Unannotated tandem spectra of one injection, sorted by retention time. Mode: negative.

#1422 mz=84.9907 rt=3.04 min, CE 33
```text
84.991 [999]
57.994 [130]
57.035 [154]
55.081 [19]
55.019 [74]
```

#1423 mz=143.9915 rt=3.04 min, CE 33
```text
143.992 [24]
61.988 [999]
```

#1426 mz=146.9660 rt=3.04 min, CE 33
```text
146.966 [119]
61.988 [999]
```

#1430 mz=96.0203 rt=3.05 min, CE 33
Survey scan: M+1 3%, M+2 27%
```text
96.020 [999]
88.983 [33]
70.995 [37]
```

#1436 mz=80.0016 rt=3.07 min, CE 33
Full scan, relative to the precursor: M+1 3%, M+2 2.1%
```text
80.002 [999]
77.683 [15]
74.251 [15]
70.797 [16]
```

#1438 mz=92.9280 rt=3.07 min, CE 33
```text
92.928 [880]
66.010 [515]
65.999 [90]
65.015 [999]
```

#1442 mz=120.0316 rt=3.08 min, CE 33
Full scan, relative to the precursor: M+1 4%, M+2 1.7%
```text
120.031 [999]
93.021 [134]
79.957 [119]
66.010 [20]
61.988 [269]
```

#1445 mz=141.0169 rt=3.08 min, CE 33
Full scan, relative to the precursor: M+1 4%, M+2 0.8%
```text
141.017 [95]
59.014 [999]
```

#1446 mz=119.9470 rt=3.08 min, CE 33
```text
119.947 [189]
93.021 [458]
79.957 [420]
66.010 [47]
61.988 [999]
```

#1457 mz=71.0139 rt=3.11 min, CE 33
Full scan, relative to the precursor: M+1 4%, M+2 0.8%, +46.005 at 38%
```text
71.014 [999]
62.576 [58]
```

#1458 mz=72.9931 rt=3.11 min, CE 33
```text
72.993 [999]
54.774 [36]
```

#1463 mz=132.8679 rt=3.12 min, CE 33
```text
132.868 [999]
106.951 [11]
59.014 [19]
```

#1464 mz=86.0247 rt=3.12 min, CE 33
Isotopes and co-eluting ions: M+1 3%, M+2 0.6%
```text
86.025 [999]
84.009 [113]
```

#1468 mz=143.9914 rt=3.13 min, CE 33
```text
143.992 [26]
61.988 [999]
```

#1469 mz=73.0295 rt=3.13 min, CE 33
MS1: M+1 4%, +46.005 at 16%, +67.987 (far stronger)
```text
73.029 [999]
67.421 [23]
```

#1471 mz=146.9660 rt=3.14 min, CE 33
```text
146.966 [117]
61.988 [999]
```

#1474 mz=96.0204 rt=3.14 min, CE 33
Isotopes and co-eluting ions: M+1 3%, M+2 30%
```text
96.020 [999]
70.430 [10]
63.998 [10]
52.010 [9]
```

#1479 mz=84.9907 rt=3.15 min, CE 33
```text
84.991 [999]
57.993 [97]
57.035 [45]
56.027 [16]
55.019 [30]
```

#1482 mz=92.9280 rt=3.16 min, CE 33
```text
92.928 [999]
66.010 [538]
65.014 [911]
64.006 [74]
```

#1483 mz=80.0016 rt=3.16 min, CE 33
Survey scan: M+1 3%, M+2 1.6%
```text
80.002 [999]
67.024 [12]
59.849 [16]
55.773 [14]
```

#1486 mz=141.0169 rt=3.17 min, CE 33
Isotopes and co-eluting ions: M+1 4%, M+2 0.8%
```text
141.017 [92]
59.014 [999]
```

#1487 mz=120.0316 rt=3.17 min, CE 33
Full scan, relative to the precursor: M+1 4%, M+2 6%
```text
120.031 [999]
93.021 [129]
79.957 [50]
66.010 [18]
61.988 [339]
```

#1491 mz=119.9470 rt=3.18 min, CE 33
```text
119.947 [231]
93.021 [182]
79.957 [148]
66.010 [27]
61.988 [999]
```

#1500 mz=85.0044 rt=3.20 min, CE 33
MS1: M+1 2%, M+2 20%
```text
66.947 [290]
64.671 [309]
59.014 [999]
```

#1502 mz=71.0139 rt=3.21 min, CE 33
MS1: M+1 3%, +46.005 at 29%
```text
71.014 [999]
56.593 [44]
```

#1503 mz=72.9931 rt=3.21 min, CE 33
```text
73.029 [999]
72.993 [535]
```

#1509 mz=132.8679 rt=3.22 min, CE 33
```text
132.868 [999]
75.009 [13]
```

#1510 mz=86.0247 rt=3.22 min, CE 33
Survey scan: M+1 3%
```text
86.025 [999]
59.014 [184]
```

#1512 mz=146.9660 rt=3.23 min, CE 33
```text
146.966 [130]
61.988 [999]
```

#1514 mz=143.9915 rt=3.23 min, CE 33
```text
143.992 [32]
61.988 [999]
```

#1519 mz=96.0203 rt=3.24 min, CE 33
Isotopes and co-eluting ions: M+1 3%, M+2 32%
```text
96.020 [999]
93.474 [11]
69.009 [16]
60.888 [9]
```

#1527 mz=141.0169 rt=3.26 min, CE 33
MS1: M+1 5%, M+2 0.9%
```text
141.017 [90]
59.014 [999]
```

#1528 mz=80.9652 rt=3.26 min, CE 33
```text
80.965 [999]
50.620 [22]
```

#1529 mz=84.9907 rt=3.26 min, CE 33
```text
84.991 [999]
57.993 [102]
57.035 [26]
55.019 [26]
```

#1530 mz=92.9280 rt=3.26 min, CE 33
```text
92.928 [653]
66.010 [579]
65.014 [999]
64.007 [145]
```

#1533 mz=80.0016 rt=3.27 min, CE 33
```text
80.002 [999]
79.957 [544]
```

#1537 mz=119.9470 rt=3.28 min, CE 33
```text
119.947 [204]
93.021 [821]
79.957 [181]
66.010 [82]
61.988 [999]
```

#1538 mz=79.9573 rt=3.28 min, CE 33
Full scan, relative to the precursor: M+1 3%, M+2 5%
```text
80.002 [999]
79.957 [939]
```

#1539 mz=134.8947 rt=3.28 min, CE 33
```text
134.895 [999]
108.032 [60]
99.926 [39]
93.021 [61]
92.025 [7]
80.965 [228]
79.957 [88]
66.010 [99]
65.015 [7]
```

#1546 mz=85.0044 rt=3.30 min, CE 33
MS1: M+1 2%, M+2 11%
```text
75.721 [729]
59.014 [999]
50.921 [600]
```

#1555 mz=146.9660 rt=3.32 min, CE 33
```text
146.966 [113]
61.988 [999]
```

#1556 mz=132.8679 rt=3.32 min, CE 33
```text
132.868 [999]
59.014 [11]
```

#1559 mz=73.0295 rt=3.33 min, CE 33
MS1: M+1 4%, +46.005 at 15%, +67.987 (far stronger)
```text
73.030 [999]
72.993 [247]
```

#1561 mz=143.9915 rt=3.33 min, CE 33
```text
143.991 [24]
61.988 [999]
```

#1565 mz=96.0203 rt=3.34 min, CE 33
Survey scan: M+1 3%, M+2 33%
```text
96.020 [999]
88.808 [10]
66.422 [11]
```

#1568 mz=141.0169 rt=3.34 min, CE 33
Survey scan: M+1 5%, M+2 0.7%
```text
141.017 [87]
59.014 [999]
```

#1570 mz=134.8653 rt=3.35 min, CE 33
```text
134.865 [999]
108.031 [110]
107.050 [12]
93.021 [87]
92.026 [24]
80.965 [9]
66.010 [164]
65.015 [12]
```

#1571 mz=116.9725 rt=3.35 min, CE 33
```text
116.973 [200]
99.926 [999]
90.010 [90]
71.014 [63]
59.014 [184]
```

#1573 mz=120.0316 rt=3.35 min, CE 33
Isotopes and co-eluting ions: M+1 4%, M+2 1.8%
```text
120.032 [774]
93.021 [182]
79.957 [64]
66.010 [26]
61.988 [999]
```

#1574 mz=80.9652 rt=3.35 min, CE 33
```text
80.965 [999]
75.765 [119]
```

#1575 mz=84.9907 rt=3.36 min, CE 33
```text
84.991 [999]
57.993 [82]
```

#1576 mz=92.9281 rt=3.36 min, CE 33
```text
92.928 [999]
66.010 [377]
65.015 [749]
64.007 [96]
```

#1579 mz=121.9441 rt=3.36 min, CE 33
```text
121.944 [177]
94.981 [97]
79.957 [195]
61.988 [999]
```

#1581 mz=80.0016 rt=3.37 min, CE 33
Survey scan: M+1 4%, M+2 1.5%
```text
80.002 [999]
74.907 [16]
71.657 [17]
56.355 [16]
```

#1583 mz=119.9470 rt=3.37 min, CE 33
```text
119.947 [226]
93.021 [201]
79.957 [52]
61.988 [999]
```

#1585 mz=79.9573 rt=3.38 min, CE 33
```text
79.957 [999]
77.585 [83]
75.467 [73]
66.620 [88]
```

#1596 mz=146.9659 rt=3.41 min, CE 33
```text
146.966 [117]
61.988 [999]
```

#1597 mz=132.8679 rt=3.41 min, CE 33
```text
132.868 [999]
88.046 [10]
```

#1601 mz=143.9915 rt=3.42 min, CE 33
```text
143.991 [26]
61.988 [999]
```

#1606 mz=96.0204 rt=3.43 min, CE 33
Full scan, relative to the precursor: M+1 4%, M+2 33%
```text
96.020 [999]
71.783 [12]
54.886 [12]
51.308 [10]
```

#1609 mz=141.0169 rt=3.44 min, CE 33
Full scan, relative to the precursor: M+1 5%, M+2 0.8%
```text
141.017 [97]
59.014 [999]
```

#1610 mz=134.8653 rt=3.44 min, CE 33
```text
134.865 [999]
108.869 [9]
108.032 [93]
108.008 [9]
101.924 [8]
99.925 [9]
93.021 [83]
92.026 [15]
83.036 [10]
78.930 [9]
66.010 [130]
65.014 [13]
```

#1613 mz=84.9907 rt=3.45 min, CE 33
```text
84.991 [999]
57.994 [85]
57.035 [29]
```

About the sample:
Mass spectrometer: Thermo Orbitrap Exploris 120
Study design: Tests whether loss of TIGAR in intestinal epithelium changes glycolysis and pentose phosphate pathway metabolites in mouse colon. Colon tissue from floxed control and epithelium-specific TIGAR knockout mice was compared with and without DSS-induced colitis, 3 mice per group.
Sample: run type: pooled QC; material: Colon; chromatography: HILIC; ACQUITY UPLC BEH Amide (150 x 2.1 mm, 1.7 μm)
Data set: The colon tissues from TIGARf/f mice,DSS-induced TIGARf/f mice,TIGARf/fVil1-Cre mice and DSS-induced TIGARf/fVil1-Cre mice
Accession: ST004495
